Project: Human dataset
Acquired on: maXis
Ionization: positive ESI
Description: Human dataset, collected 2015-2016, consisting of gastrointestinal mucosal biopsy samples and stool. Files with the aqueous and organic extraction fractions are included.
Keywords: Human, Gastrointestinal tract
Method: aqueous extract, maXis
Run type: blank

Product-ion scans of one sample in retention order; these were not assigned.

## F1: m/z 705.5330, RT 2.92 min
strong (>30%): 705.5379
medium (5-30%): 117.0996 133.0950 177.1216 191.1402 205.1518 345.2466 387.2749 393.2804 607.4302 663.4832 679.4919 702.1799 702.5073 702.8442 703.1824 703.5248 703.5750

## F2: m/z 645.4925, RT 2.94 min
strong (>30%): 645.4930
medium (5-30%): 117.0926 133.0875 144.0764 166.0894 177.1159 199.0923 199.2065 238.1457 257.2503 431.2564 563.3749 642.4900 642.7707 642.9162 643.4390 643.4932 643.7665

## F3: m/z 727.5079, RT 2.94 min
strong (>30%): 727.5094
medium (5-30%): 133.0852 141.1639
weak (<5%): 115.0741 117.0888 177.1130 191.1269 199.2059 213.1696 233.1820 235.1491 243.1752 265.1891 387.2338 461.2849 674.1106 685.4454 686.4359

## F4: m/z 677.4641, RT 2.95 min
strong (>30%): 677.4653
medium (5-30%): 102.0682 117.0914 133.0853 141.1626 151.0916 177.1126 246.1444 331.2159 345.2383 387.2350 674.9315 675.4851
weak (<5%): 199.0926 286.2132 331.1780 393.2027 674.4410

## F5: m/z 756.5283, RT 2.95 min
strong (>30%): 756.5295
medium (5-30%): 117.0937 141.1653 144.0780 177.1142 199.2051 215.2018 291.2221 401.2548 431.2588 590.3964 679.4473
weak (<5%): 129.0915 199.0940 459.2945 664.5555 671.7159 697.4775

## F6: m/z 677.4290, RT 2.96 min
strong (>30%): 677.4305
medium (5-30%): 117.0876 133.0769 141.1560 144.0677 153.0402 175.1217 177.1028 199.0844 250.1735 309.2142 331.1937 359.1897 375.2146 476.2505 673.4205 674.4725 675.4584

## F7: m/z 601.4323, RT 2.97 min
strong (>30%): 601.4344
medium (5-30%): 117.0894 133.0804 177.1047 233.1650 598.4791 599.7194
weak (<5%): 141.1609 195.1261 270.7134 285.1490 297.0742 327.1930 387.2133 409.7581 591.7195 592.6578 599.3752

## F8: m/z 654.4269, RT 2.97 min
strong (>30%): 654.4268
medium (5-30%): 115.0689 117.0862 133.0804 141.1586 155.0912 177.1021 191.1187 199.1946 228.1648 233.1635 294.1965 311.2764 331.1921 343.1894 431.2376 595.2869 652.9028

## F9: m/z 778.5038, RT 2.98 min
strong (>30%): 778.5048
medium (5-30%): 103.0722 117.0858 133.0785 141.1581 175.1225 177.1060 191.0096 199.0836 221.1521 233.1623 272.1846 301.2048 389.1901 389.2300 776.1283 776.4653 776.7945

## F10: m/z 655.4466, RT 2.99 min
strong (>30%): 655.4453
medium (5-30%): 117.0892 131.0678 141.1607 147.1005 199.2036 239.1500 243.1687 243.2341 327.2230 345.1796 373.2277 461.2683 534.3216 653.0965 653.4587 653.5635 653.7594

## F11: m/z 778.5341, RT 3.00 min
strong (>30%): 778.5344
medium (5-30%): 117.0901 131.0683 133.0843 141.1623 147.0995 177.1096 199.0905 205.1483 235.1747 242.1781 265.1891 343.2042 417.2399 775.5793 776.1710 776.4990 776.8245

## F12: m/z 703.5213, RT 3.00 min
strong (>30%): 703.5239
medium (5-30%): 102.0661 133.0854 171.1714 183.0576 199.0913 199.2027 221.1370 250.1848 279.2021 373.2139 403.2173 699.4684 699.9696 700.4702 700.5737 700.9670 701.4814

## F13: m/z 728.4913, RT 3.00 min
strong (>30%): 728.4898
medium (5-30%): 117.0917 133.0835 141.1609 151.0834 161.1147 180.1059 243.1473 279.1978 286.2130 331.2062 375.2293 541.8406 605.4370 685.4274 686.4338 726.4910 726.8122

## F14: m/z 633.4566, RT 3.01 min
strong (>30%): 633.4608
medium (5-30%): 117.0947 133.0927 144.0822 171.1835 177.1161 185.1571 205.1470 255.1669 419.2700 621.4364 626.0715 630.1030 630.4308 631.4468
weak (<5%): 294.2138 569.3901 593.3696

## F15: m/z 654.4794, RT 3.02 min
strong (>30%): 654.4796
medium (5-30%): 117.0918 133.0899 141.1681 177.1171 359.2216 437.2540 633.4422 634.7672 652.7888
weak (<5%): 158.0939 173.1212 191.1324 199.1099 265.2006 476.3008 487.3252 610.4526

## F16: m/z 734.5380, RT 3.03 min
strong (>30%): 732.5015 734.5401
medium (5-30%): 171.1081 199.1021 199.2103 227.1298 242.1886 301.7343 387.2437 454.3733 677.1490 730.8543 731.1816 731.2546 731.5370 731.8487 732.1734 732.8411

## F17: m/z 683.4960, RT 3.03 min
strong (>30%): 683.5008
medium (5-30%): 117.0976 199.1026 301.2328 679.4791 680.4977
weak (<5%): 177.1162 178.1211 191.1312 273.2482 285.1738 322.2193 330.2545 331.2215 359.2154 505.3474 511.4208 627.4898

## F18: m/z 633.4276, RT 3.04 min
strong (>30%): 633.4302
medium (5-30%): 133.0844 177.1094 185.1526 631.4631
weak (<5%): 159.1329 176.1330 194.0198 199.0935 201.1811 213.1071 221.0314 235.1514 250.1758 387.2386 445.2663 630.9188 631.4146

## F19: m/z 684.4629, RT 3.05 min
strong (>30%): 684.4649
medium (5-30%): 117.0884 177.1089 231.1329 682.1218 682.4619 682.5979 682.7853
weak (<5%): 149.1297 157.1531 173.1006 207.1168 227.1183 345.2294 357.9016 650.1516 679.4550 681.9467

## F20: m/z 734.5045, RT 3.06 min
strong (>30%): 732.1348 732.4674 734.5026
medium (5-30%): 133.0818 141.1604 157.1556 158.9615 161.1149 177.1114 199.0915 279.1988 387.2287 687.4649 713.3779 731.1450 731.4932 731.8365 732.8030

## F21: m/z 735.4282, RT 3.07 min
strong (>30%): 735.4294
medium (5-30%): 103.0641 117.0777 133.0727 177.0946 235.1583 373.1739 705.4171 732.0762 732.4018 733.0670
weak (<5%): 185.1677 199.0728 283.1475 731.7429 732.5425 732.7434 733.4046

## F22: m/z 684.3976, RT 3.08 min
strong (>30%): 684.3997
medium (5-30%): 141.1570 175.1138 177.0899 185.1298 199.0722 201.7743 639.7023 682.0522 682.4106 682.7180
weak (<5%): 205.1218 215.1746 229.1843 387.1879 419.1761 517.2740 679.3754

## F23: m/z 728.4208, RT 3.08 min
strong (>30%): 728.4200
medium (5-30%): 117.0787 141.1461 147.0873 199.0708 243.2034 539.2983 673.7166 685.3514 726.4366
weak (<5%): 133.0698 199.1872 201.1649 215.1793 247.0163 359.1690 373.1722 453.3097

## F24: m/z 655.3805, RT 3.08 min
strong (>30%): 655.3800
medium (5-30%): 117.0778 133.0712 144.0588 177.0923 189.0611 199.0704 199.1836 205.1256 222.7782 373.1783 376.1983 395.2742 519.8001 614.0134 621.3539 653.3976 653.4661

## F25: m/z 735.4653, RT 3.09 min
strong (>30%): 735.4647
medium (5-30%): 133.0786 171.1654 175.1200 205.1321 299.1342 445.2461 732.1093 732.4445 732.7693 733.1033 733.4885
weak (<5%): 315.2704 401.2264 433.2501 500.3304 621.3809 692.7510

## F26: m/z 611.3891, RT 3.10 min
strong (>30%): 611.3880
medium (5-30%): 103.0696 117.0835 133.0780 141.1523 149.0334 177.1034 204.9878 207.0248 273.2308 355.0504 356.0463 528.3631 535.2756 608.4893 609.3740 609.4885 609.7120

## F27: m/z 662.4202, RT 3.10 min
strong (>30%): 662.4202
medium (5-30%): 103.0709 124.0713 161.1089 239.1388 591.3449 612.3735 639.3892 639.7181 658.7288 659.4653 660.4696
weak (<5%): 179.1038 201.1731 349.1632 375.2826 614.0496 640.0380

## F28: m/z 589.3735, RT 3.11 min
strong (>30%): 589.3750
medium (5-30%): 111.1132 133.0763 147.0961 148.0305 179.1091 221.1316 254.1366 283.2480 308.2197 317.1720 331.1888 370.6591 505.3230 526.3181 549.3240 563.3353 566.3524

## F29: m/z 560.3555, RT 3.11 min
strong (>30%): 560.3576
medium (5-30%): 101.0575 111.0335 125.1296 133.0770 141.1552 177.0991 184.8780 190.0587 198.0131 231.0352 247.0307 277.9473 363.2987 375.2194 557.3495 557.4000 558.4156

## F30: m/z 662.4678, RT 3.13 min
strong (>30%): 662.4662
medium (5-30%): 133.0893 141.1656 243.2313 257.2499 301.2123 307.1162 403.2299 453.3596 513.3785 595.9286 615.4081 622.0386 639.7564 658.7858 659.1160 659.5276 660.5093
